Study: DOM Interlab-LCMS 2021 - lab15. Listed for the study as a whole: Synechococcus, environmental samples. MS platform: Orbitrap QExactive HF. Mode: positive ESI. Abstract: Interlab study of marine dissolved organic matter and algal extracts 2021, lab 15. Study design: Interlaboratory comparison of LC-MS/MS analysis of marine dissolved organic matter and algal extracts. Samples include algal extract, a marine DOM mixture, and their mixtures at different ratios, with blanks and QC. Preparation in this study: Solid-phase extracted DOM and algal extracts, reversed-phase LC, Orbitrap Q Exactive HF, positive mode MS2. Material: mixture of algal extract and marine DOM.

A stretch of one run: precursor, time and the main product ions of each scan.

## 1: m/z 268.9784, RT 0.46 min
strong (above 20% of base peak): 268.9783
weak (below 5%): 74.0434 / 245.8874 / 253.9550

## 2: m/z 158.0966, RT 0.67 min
strong (above 20% of base peak): 134.9726 / 134.9990 / 153.0095 / 158.0965
medium (5-20%): 75.9360 / 93.9464 / 111.9568 / 116.9622 / 152.9831
weak (below 5%): 102.0917 / 116.9884

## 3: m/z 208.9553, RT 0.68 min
strong (above 20% of base peak): 162.9939 / 186.0098 / 208.9548
medium (5-20%): 186.0611
weak (below 5%): 144.9831 / 181.0042 / 204.0716

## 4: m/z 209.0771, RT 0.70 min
strong (above 20% of base peak): 162.9938 / 186.0098
medium (5-20%): 186.0611
weak (below 5%): 144.9830 / 181.0041 / 190.9445 / 204.0716

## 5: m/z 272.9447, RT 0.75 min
strong (above 20% of base peak): 96.9221 / 164.9206 / 169.0471 / 187.0579
medium (5-20%): 50.9962 / 101.0272 / 166.9161 / 181.9221 / 264.2897

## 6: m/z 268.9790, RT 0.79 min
strong (above 20% of base peak): 237.0103 / 268.9783
medium (5-20%): 97.0288 / 104.9684 / 164.9207 / 164.9892 / 251.0260
weak (below 5%): 79.0217 / 122.9787 / 146.9787 / 148.9946 / 195.0000

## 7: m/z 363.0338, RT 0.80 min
strong (above 20% of base peak): 187.0578 / 217.0683 / 246.1103 / 269.1130 / 270.1166 / 271.1182 / 298.1056 / 330.1316 / 331.0995 / 333.1552 / 348.1422 / 363.0370
medium (5-20%): 201.0735 / 203.0525 / 295.1191 / 299.1137 / 317.1240 / 345.0804 / 345.1135

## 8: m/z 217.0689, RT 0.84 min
strong (above 20% of base peak): 217.0684
medium (5-20%): 155.0703 / 174.9855 / 193.9786 / 198.9742
weak (below 5%): 80.9484 / 82.9454 / 111.0442 / 124.9377 / 129.0542 / 142.9389 / 156.9543 / 156.9750 / 173.0811 / 192.9773 / 194.0059 / 199.0763 / 202.0946 / 209.0149 / 211.9893 / 212.0070 / 212.0170

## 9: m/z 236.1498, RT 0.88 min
strong (above 20% of base peak): 236.1495
weak (below 5%): 60.0815 / 75.0448 / 87.0447 / 100.1126 / 104.1075 / 144.1020 / 177.0550 / 212.9389 / 218.1181 / 230.9487

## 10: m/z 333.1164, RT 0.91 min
strong (above 20% of base peak): 333.1116
weak (below 5%): 80.9485 / 164.9203 / 186.0999 / 187.0580 / 201.0729 / 211.1072 / 212.1153 / 230.0900 / 230.1263 / 255.0973 / 256.1051 / 265.0814 / 274.1159 / 293.0248 / 300.0946 / 301.0888 / 303.1185 / 303.3405 / 315.0072 / 315.1538 / 318.1053

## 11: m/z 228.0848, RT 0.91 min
strong (above 20% of base peak): 228.0845
medium (5-20%): 168.1017 / 210.0746
weak (below 5%): 76.0263 / 134.0122 / 144.0768 / 150.0914 / 151.1069 / 164.0709 / 194.9435 / 196.0971 / 196.9480 / 204.9400 / 210.1126 / 210.1486 / 220.9707 / 222.9392 / 222.9503

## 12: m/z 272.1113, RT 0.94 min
strong (above 20% of base peak): 272.1107
medium (5-20%): 254.1014
weak (below 5%): 81.0305 / 103.0965 / 228.0452

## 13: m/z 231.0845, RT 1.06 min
strong (above 20% of base peak): 231.0852
weak (below 5%): 70.0659 / 86.0606 / 96.0449 / 112.0762 / 153.0657 / 166.9818 / 167.0816 / 172.0610 / 172.0968 / 189.0341 / 191.0494 / 195.0766 / 203.0704 / 203.0805 / 203.1177 / 207.9459 / 207.9961 / 213.0658 / 213.0875 / 213.1229 / 214.0705

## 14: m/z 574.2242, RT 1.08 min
strong (above 20% of base peak): 164.0706 / 166.0863 / 279.0978 / 347.1448 / 574.2230
medium (5-20%): 152.0708 / 180.1019 / 184.0968 / 210.0761 / 224.0912 / 233.0926 / 235.1079 / 255.0974 / 429.1508 / 462.1871 / 474.1514 / 494.2134 / 506.1768 / 538.2027 / 556.2131
weak (below 5%): 314.1104 / 430.1606

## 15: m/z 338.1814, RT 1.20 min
strong (above 20% of base peak): 306.1547 / 320.1702 / 338.1798
medium (5-20%): 58.0659 / 74.0607 / 88.0763 / 118.0866 / 130.0863 / 131.0705 / 144.1020 / 160.0968 / 174.1127 / 204.1228 / 288.1442
weak (below 5%): 85.0291 / 98.0605 / 112.0759 / 132.1020 / 142.0863 / 292.1165 / 302.1599 / 303.3417

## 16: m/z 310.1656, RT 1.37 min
strong (above 20% of base peak): 310.1643
weak (below 5%): 164.0705 / 180.1015 / 190.0862 / 204.1016 / 218.0808 / 236.0912 / 246.0753 / 246.1116 / 246.1486 / 248.1274 / 250.1064 / 250.1440 / 264.0858 / 264.1224 / 264.1594 / 292.0810 / 292.0992 / 292.1174 / 292.1331 / 292.1525 / 303.3342

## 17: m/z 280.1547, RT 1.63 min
strong (above 20% of base peak): 280.1535
weak (below 5%): 162.0914 / 192.1014 / 206.0804 / 206.1171 / 216.1011 / 220.0596 / 220.1325 / 234.0754 / 234.1119 / 234.1493 / 244.0961 / 252.1587 / 262.0697 / 262.1058 / 262.1422

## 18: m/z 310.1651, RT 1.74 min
strong (above 20% of base peak): 310.1638
weak (below 5%): 202.1216 / 218.0812 / 218.1176 / 236.1264 / 246.0749 / 246.1118 / 250.1064 / 250.1189 / 250.1429 / 264.0853 / 264.1219 / 264.1581 / 265.1177 / 274.1056 / 274.1424 / 278.1006 / 292.0994 / 292.1166 / 292.1344 / 292.1516 / 303.3387

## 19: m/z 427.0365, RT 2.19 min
strong (above 20% of base peak): 269.1132 / 271.1289 / 427.0362
medium (5-20%): 299.1237
weak (below 5%): 197.0560 / 203.0789 / 212.0556 / 213.0867 / 223.0715 / 223.1076 / 225.0872 / 237.0869 / 239.1028 / 241.1187 / 244.0815 / 251.1029 / 253.1186 / 257.0766 / 283.1293 / 285.1085 / 300.1321 / 303.3281

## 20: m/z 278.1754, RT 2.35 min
strong (above 20% of base peak): 278.1750
medium (5-20%): 260.0917
weak (below 5%): 162.0912 / 178.0862 / 188.1066 / 190.0860 / 204.1019 / 206.1177 / 214.0861 / 216.1017 / 217.0734 / 218.0807 / 218.1173 / 232.0967 / 232.1331 / 234.1128 / 234.1486 / 246.0757 / 250.1070 / 260.1275 / 260.1645 / 261.1232

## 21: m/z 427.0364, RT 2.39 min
strong (above 20% of base peak): 269.1132 / 427.0363
medium (5-20%): 271.1286 / 299.1244 / 303.3424
weak (below 5%): 212.0551 / 212.0792 / 213.0872 / 220.1360 / 220.1461 / 223.1084 / 241.1182 / 243.0979 / 244.0816 / 251.1025 / 253.1192 / 257.0773 / 283.1281 / 285.1082 / 300.1317 / 365.2890 / 409.1283

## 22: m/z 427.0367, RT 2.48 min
strong (above 20% of base peak): 269.1131 / 427.0361
medium (5-20%): 271.1288 / 299.1236
weak (below 5%): 197.0559 / 203.0787 / 212.0553 / 212.0791 / 213.0868 / 223.1073 / 225.0869 / 237.0869 / 239.1025 / 241.1181 / 244.0817 / 251.1031 / 253.1181 / 254.0898 / 257.0775 / 283.1286 / 285.1085 / 300.1313

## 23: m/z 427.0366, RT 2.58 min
strong (above 20% of base peak): 269.1133 / 427.0363
medium (5-20%): 271.1289 / 299.1237
weak (below 5%): 197.0559 / 212.0553 / 213.0874 / 223.0717 / 223.1079 / 226.0713 / 237.0874 / 239.1031 / 241.1179 / 244.0819 / 251.1032 / 253.1180 / 254.0901 / 257.0775 / 283.1287 / 285.1080 / 300.1323 / 303.3447

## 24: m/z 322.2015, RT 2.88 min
strong (above 20% of base peak): 322.2012
weak (below 5%): 123.1047 / 192.1748 / 208.0463 / 219.9259 / 234.1121 / 244.0959 / 248.0902 / 258.1118 / 262.1071 / 276.0859 / 276.1223 / 299.0617 / 303.3484 / 304.0811 / 304.1158 / 304.1546 / 304.1902

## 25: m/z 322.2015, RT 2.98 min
strong (above 20% of base peak): 322.2012
weak (below 5%): 122.0966 / 123.1046 / 140.1068 / 192.1746 / 208.0470 / 220.1328 / 258.1115 / 262.1068 / 276.0859 / 276.1224 / 299.0618 / 303.3293 / 304.0814 / 304.1149 / 304.1548 / 304.1897

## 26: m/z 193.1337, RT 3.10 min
strong (above 20% of base peak): 193.1337
weak (below 5%): 133.0647 / 147.0441 / 147.0805 / 151.0867 / 152.0945 / 165.0910 / 166.0612 / 175.0756 / 176.0705

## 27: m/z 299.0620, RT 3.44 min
strong (above 20% of base peak): 299.0618
medium (5-20%): 283.0307
weak (below 5%): 209.0962 / 221.8411 / 225.0905 / 239.0697 / 239.1050 / 243.1021 / 253.0857 / 253.1214 / 255.1012 / 257.0792 / 266.9991 / 267.0890 / 271.0965 / 271.1320 / 281.0516 / 281.0798 / 281.1160 / 281.1501 / 282.0972 / 285.0091

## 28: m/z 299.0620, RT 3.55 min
strong (above 20% of base peak): 299.0619
medium (5-20%): 283.0304
weak (below 5%): 159.0805 / 197.0964 / 206.0818 / 209.0961 / 211.0748 / 211.1118 / 225.0908 / 227.1059 / 239.1042 / 243.1018 / 253.0852 / 253.1214 / 255.1010 / 266.9995 / 271.0964 / 271.1324 / 281.0511 / 281.0803 / 281.1161 / 281.1502

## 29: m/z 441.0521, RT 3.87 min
strong (above 20% of base peak): 283.1290 / 285.1446 / 441.0518
medium (5-20%): 313.1395
weak (below 5%): 168.0656 / 211.0715 / 220.2158 / 223.1074 / 226.0720 / 227.1031 / 237.0871 / 241.1185 / 251.1026 / 253.1183 / 258.0970 / 265.1190 / 267.1343 / 271.0926 / 297.1445 / 299.1238 / 303.3399 / 314.1473

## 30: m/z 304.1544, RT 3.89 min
strong (above 20% of base peak): 304.1533
weak (below 5%): 99.0441 / 110.0965 / 188.1062 / 218.0809 / 230.0801 / 230.1164 / 230.1532 / 232.0962 / 244.0963 / 244.1319 / 258.0747 / 258.1119 / 258.1480 / 272.1274 / 276.0856 / 276.1216 / 286.1063 / 286.1427 / 286.1796 / 287.1016 / 287.1378

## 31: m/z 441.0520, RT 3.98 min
strong (above 20% of base peak): 283.1288 / 285.1444 / 441.0515
medium (5-20%): 313.1393
weak (below 5%): 211.0709 / 223.1078 / 226.0710 / 227.1031 / 237.0867 / 239.1024 / 241.1184 / 251.1029 / 253.1183 / 258.0974 / 265.1186 / 267.1340 / 268.1054 / 271.0926 / 297.1443 / 299.1237 / 303.3295 / 314.1476

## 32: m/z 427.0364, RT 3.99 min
strong (above 20% of base peak): 269.1132 / 271.1289 / 427.0363
medium (5-20%): 299.1239
weak (below 5%): 197.0560 / 209.0925 / 212.0554 / 212.0796 / 213.0871 / 223.0714 / 223.1087 / 226.0709 / 237.0874 / 239.1027 / 241.1185 / 244.0818 / 251.1026 / 253.1187 / 257.0772 / 283.1289 / 285.1080 / 300.1326

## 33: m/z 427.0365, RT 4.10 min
strong (above 20% of base peak): 269.1132 / 271.1288 / 427.0362
medium (5-20%): 285.1084 / 299.1238
weak (below 5%): 197.0558 / 209.0927 / 212.0555 / 212.0795 / 213.0872 / 223.1077 / 237.0882 / 239.1039 / 241.1186 / 244.0818 / 251.1032 / 253.1190 / 257.0769 / 283.1287 / 300.1316 / 303.3266 / 303.3465

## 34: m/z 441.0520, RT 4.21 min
strong (above 20% of base peak): 283.1289 / 285.1446 / 441.0517
medium (5-20%): 313.1401
weak (below 5%): 211.0712 / 223.1077 / 226.0710 / 226.0953 / 227.1026 / 237.0873 / 239.1027 / 241.1184 / 253.1186 / 258.0978 / 265.1186 / 267.1339 / 271.0930 / 299.1235 / 303.3447 / 314.1475 / 423.1375 / 423.1725

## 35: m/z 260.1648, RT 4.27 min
strong (above 20% of base peak): 260.1642
weak (below 5%): 96.0812 / 162.0913 / 186.0548 / 186.0910 / 188.1070 / 189.0909 / 200.0703 / 200.1067 / 204.0651 / 214.0850 / 214.1221 / 216.1012 / 218.0809 / 232.0600 / 232.0959 / 232.1328 / 242.0805 / 242.1173 / 242.1535

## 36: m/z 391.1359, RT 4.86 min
strong (above 20% of base peak): 331.1302 / 345.0969 / 345.1448 / 359.1240 / 373.1008 / 373.1392
medium (5-20%): 137.0600 / 168.0659 / 215.1061 / 227.1073 / 239.1067 / 253.0861 / 257.0796 / 285.1244 / 303.3364 / 317.1141 / 345.1112 / 346.1273 / 347.1609 / 359.1595 / 363.1217 / 363.1548

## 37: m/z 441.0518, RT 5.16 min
strong (above 20% of base peak): 283.1287 / 285.1443 / 441.0515
medium (5-20%): 313.1389
weak (below 5%): 168.0661 / 219.7679 / 223.1071 / 226.0706 / 227.1022 / 239.1022 / 240.0871 / 251.1022 / 253.1185 / 258.0968 / 265.1188 / 267.1342 / 268.1061 / 271.0923 / 297.1446 / 299.1233 / 303.3317 / 314.1470

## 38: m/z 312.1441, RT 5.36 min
strong (above 20% of base peak): 266.1386 / 312.1432
medium (5-20%): 74.0243 / 175.0754 / 207.1015 / 234.1123 / 280.1176 / 294.1330
weak (below 5%): 147.0805 / 165.0910 / 174.0914 / 179.1066 / 192.1017 / 202.0863 / 206.1176 / 238.1073 / 248.1279 / 252.1230 / 262.1073 / 276.1226 / 294.0981 / 294.1682

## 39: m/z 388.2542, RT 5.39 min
strong (above 20% of base peak): 68.9813 / 137.9938 / 214.9379 / 220.1951 / 220.2072 / 246.0950 / 246.2262 / 303.3385 / 370.1287 / 374.1078 / 376.3409

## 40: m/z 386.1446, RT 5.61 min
strong (above 20% of base peak): 86.0971 / 98.0606 / 124.0761 / 136.0757 / 143.0858 / 164.0709 / 176.1073 / 218.7664 / 282.1121 / 294.1343 / 303.3286 / 303.3491 / 322.1095 / 340.1199 / 340.1590 / 341.1499 / 354.1165 / 358.1311 / 368.1161 / 368.1319 / 368.1547 / 368.1870

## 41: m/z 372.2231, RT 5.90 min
strong (above 20% of base peak): 70.0659 / 102.0556 / 124.0757 / 135.0804 / 137.0599 / 229.1336 / 276.1236 / 284.0928 / 298.1077 / 298.1442 / 298.1649 / 303.3328 / 312.0867 / 312.1261 / 326.1039 / 326.1409 / 327.1337 / 340.1327 / 344.1188 / 354.0984 / 354.1342 / 354.1716

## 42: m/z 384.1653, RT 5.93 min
strong (above 20% of base peak): 366.1916 / 384.1606
medium (5-20%): 166.0863 / 232.0971 / 234.1123 / 264.1233 / 278.1026 / 292.1178 / 306.0971 / 306.1337 / 310.1280 / 320.1135 / 324.1439 / 334.0920 / 334.1288 / 348.1085 / 348.1451 / 348.1803 / 352.1020 / 352.1374 / 366.1180 / 366.1562

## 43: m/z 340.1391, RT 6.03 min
strong (above 20% of base peak): 88.0399 / 208.1193 / 226.1436 / 250.1301 / 266.1387 / 280.1396 / 322.1283 / 340.1380
medium (5-20%): 203.1066 / 208.1331 / 252.1423 / 262.1073 / 280.1182 / 280.1547 / 290.1017 / 294.1353 / 294.1704 / 308.1129 / 308.1466 / 322.1624 / 322.2003 / 325.1714

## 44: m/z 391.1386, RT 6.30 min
strong (above 20% of base peak): 211.1114 / 213.0907 / 215.1064 / 225.0905 / 229.0857 / 239.1063 / 257.1167 / 259.0959 / 271.0960 / 285.1101 / 299.0915 / 317.1512 / 327.1198 / 331.1158 / 331.1301 / 345.0959 / 345.1331 / 359.1230 / 359.1609 / 363.1547 / 373.1382 / 373.1748

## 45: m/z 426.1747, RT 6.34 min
strong (above 20% of base peak): 137.0598 / 352.1763 / 376.1398 / 390.1535 / 394.1485 / 408.0659 / 408.1646 / 408.2007 / 408.2374 / 426.1704
medium (5-20%): 119.0858 / 206.0816 / 274.1072 / 303.3316 / 329.1360 / 334.0927 / 344.1487 / 345.1314 / 348.1436 / 366.1151 / 366.1916 / 394.1105

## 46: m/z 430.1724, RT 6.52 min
strong (above 20% of base peak): 102.0554 / 202.0856 / 205.0972 / 232.0978 / 303.3279 / 303.3492 / 324.1269 / 335.1123 / 338.1052 / 356.1522 / 370.1316 / 384.1470 / 388.1843 / 395.1349 / 398.1274 / 398.1711 / 402.1179 / 402.1589 / 412.1056 / 412.1479 / 412.1852 / 412.2508

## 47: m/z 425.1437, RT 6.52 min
strong (above 20% of base peak): 139.0751 / 159.0806 / 185.0963 / 199.1119 / 213.0912 / 220.0487 / 273.1115 / 277.1214 / 293.1177 / 303.3457 / 305.1173 / 333.1126 / 347.1264 / 351.1212 / 361.1424 / 365.1379 / 365.1731 / 379.1532 / 393.1307 / 393.1653 / 407.1495 / 407.1837

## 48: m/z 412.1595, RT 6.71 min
strong (above 20% of base peak): 303.3308 / 412.1565
medium (5-20%): 83.0496 / 110.0716 / 152.0707 / 166.0865 / 220.0963 / 260.1274 / 264.1227 / 274.1073 / 302.1018 / 320.1128 / 334.1292 / 338.1228 / 352.1398 / 352.2208 / 362.1222 / 380.1321 / 380.1689 / 394.1484 / 394.1812 / 394.2198

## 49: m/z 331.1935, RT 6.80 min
strong (above 20% of base peak): 285.1112 / 331.1940
medium (5-20%): 173.1325 / 197.0961 / 199.1117 / 211.1117 / 225.0911 / 227.1064 / 229.0861 / 229.1220 / 239.1064 / 243.1014 / 243.1376 / 253.0858 / 257.0797 / 257.1160 / 271.0941 / 271.1310 / 285.1473 / 299.1028 / 313.1037 / 313.1438

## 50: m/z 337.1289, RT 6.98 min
strong (above 20% of base peak): 337.1260
medium (5-20%): 173.0964 / 173.1326 / 189.0913 / 217.0862 / 231.1013 / 249.0912 / 249.1270 / 263.1059 / 263.1414 / 277.0858 / 277.1064 / 277.1218 / 291.1013 / 291.1222 / 291.1394 / 305.1151 / 305.1494 / 309.1132 / 309.1483 / 319.1169 / 319.1325

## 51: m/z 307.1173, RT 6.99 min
strong (above 20% of base peak): 307.1158
medium (5-20%): 159.0805 / 173.0962 / 187.0755 / 201.0911 / 205.0858 / 215.1067 / 219.1014 / 229.0861 / 233.0805 / 243.1017 / 247.0962 / 247.1101 / 261.1118 / 261.1266 / 261.1483 / 275.1051 / 279.1017 / 279.1374 / 289.1061 / 289.1208 / 289.1430

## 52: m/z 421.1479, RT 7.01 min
strong (above 20% of base peak): 421.1501
medium (5-20%): 175.0755 / 201.0910 / 215.1065 / 231.1014 / 239.1062 / 255.1012 / 257.1175 / 269.1173 / 273.1122 / 297.1127 / 303.3302 / 343.1167 / 347.1609 / 361.1433 / 375.1046 / 375.1444 / 385.1659 / 389.1336 / 389.1710 / 403.1428 / 403.1826

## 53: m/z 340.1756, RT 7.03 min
strong (above 20% of base peak): 203.1066 / 294.1704 / 340.1745
medium (5-20%): 74.0243 / 88.0400 / 95.0861 / 133.1015 / 140.0707 / 166.0863 / 175.1119 / 179.1065 / 202.1225 / 206.1176 / 207.1380 / 230.1174 / 234.1488 / 235.1326 / 262.1438 / 280.1178 / 280.1550 / 308.1133 / 308.1491

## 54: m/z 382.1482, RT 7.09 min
strong (above 20% of base peak): 121.0648 / 147.0804 / 249.1272 / 265.2274 / 277.1221 / 281.1169 / 283.2383 / 295.0966 / 295.1329 / 303.3370 / 305.1179 / 309.1115 / 309.1488 / 323.1275 / 337.1437 / 337.1793 / 347.0302 / 351.1223 / 355.1147 / 355.1516 / 365.1421 / 365.1750

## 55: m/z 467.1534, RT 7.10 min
strong (above 20% of base peak): 467.1522
medium (5-20%): 83.0496 / 99.0445 / 147.0805 / 153.0543 / 161.0598 / 171.1170 / 173.0961 / 185.0965 / 197.0960 / 217.0864 / 225.0910 / 253.0856 / 269.1181 / 271.0957 / 303.3413 / 305.1546 / 343.1185 / 357.1319 / 375.1580 / 435.1763 / 449.1929

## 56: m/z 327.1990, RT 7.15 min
strong (above 20% of base peak): 211.0752 / 211.1117 / 223.1118 / 225.0911 / 225.1275 / 239.0703 / 239.1066 / 239.1426 / 253.0856 / 253.1222 / 267.1011 / 267.1376 / 281.1171 / 281.1536 / 283.1324 / 285.1118 / 295.0958 / 299.0902 / 299.1267 / 309.1119 / 309.1480 / 327.1950

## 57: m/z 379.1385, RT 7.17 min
strong (above 20% of base peak): 379.1375
medium (5-20%): 175.0755 / 185.0961 / 213.0908 / 217.0858 / 227.1065 / 231.1012 / 241.0860 / 245.1172 / 255.1022 / 259.0963 / 269.1172 / 273.1108 / 291.1220 / 301.1052 / 305.1162 / 319.1172 / 319.1323 / 333.1326 / 347.1241 / 347.1600 / 351.1584

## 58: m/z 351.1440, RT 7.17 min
strong (above 20% of base peak): 291.1383 / 351.1425
medium (5-20%): 173.0959 / 213.0911 / 217.0858 / 217.1225 / 231.1015 / 245.1170 / 259.0962 / 263.1065 / 273.1117 / 277.1219 / 291.1018 / 291.1222 / 303.3362 / 305.1175 / 305.1381 / 319.0948 / 319.1335 / 323.1284 / 333.1327 / 333.1490

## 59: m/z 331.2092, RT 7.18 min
strong (above 20% of base peak): 331.2095
weak (below 5%): 197.0959 / 201.0910 / 211.1117 / 215.1067 / 225.0909 / 225.1275 / 229.0864 / 229.1220 / 239.1066 / 243.1013 / 243.1376 / 253.0853 / 257.0785 / 257.0939 / 257.1163 / 271.0948 / 271.1316 / 285.1114 / 285.1480 / 313.1046 / 313.1407

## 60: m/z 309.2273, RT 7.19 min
strong (above 20% of base peak): 189.0914 / 193.1013 / 203.1064 / 205.1341 / 207.1170 / 221.0965 / 221.1328 / 231.1021 / 235.1077 / 239.1065 / 249.0916 / 249.1267 / 253.1216 / 263.1074 / 263.1436 / 267.1009 / 267.1375 / 281.1168 / 281.1530 / 291.1024 / 291.1384 / 309.2230

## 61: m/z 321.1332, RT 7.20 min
strong (above 20% of base peak): 321.1323
medium (5-20%): 173.0960 / 187.0753 / 201.0907 / 215.0703 / 215.1066 / 229.0860 / 233.1172 / 243.1012 / 247.0964 / 247.1107 / 261.0755 / 261.1118 / 261.1257 / 275.0909 / 275.1069 / 275.1275 / 289.0852 / 289.1210 / 293.1180 / 293.1531 / 303.1225

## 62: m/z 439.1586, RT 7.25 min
strong (above 20% of base peak): 439.1568
medium (5-20%): 175.0752 / 211.1112 / 215.1063 / 218.8874 / 218.8996 / 243.1027 / 269.1176 / 277.1223 / 279.1368 / 285.1118 / 291.1374 / 303.3270 / 303.3468 / 307.1322 / 315.1223 / 323.1269 / 347.1250 / 375.1575 / 379.1170 / 393.1710 / 421.1613

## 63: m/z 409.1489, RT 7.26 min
strong (above 20% of base peak): 409.1477
medium (5-20%): 173.0961 / 203.1065 / 211.1109 / 213.0911 / 215.1069 / 229.0855 / 243.1010 / 257.1166 / 271.0958 / 277.1222 / 289.1053 / 303.1201 / 303.3286 / 321.1135 / 331.1167 / 335.1282 / 349.1424 / 377.1355 / 377.1703 / 391.1392 / 391.1880
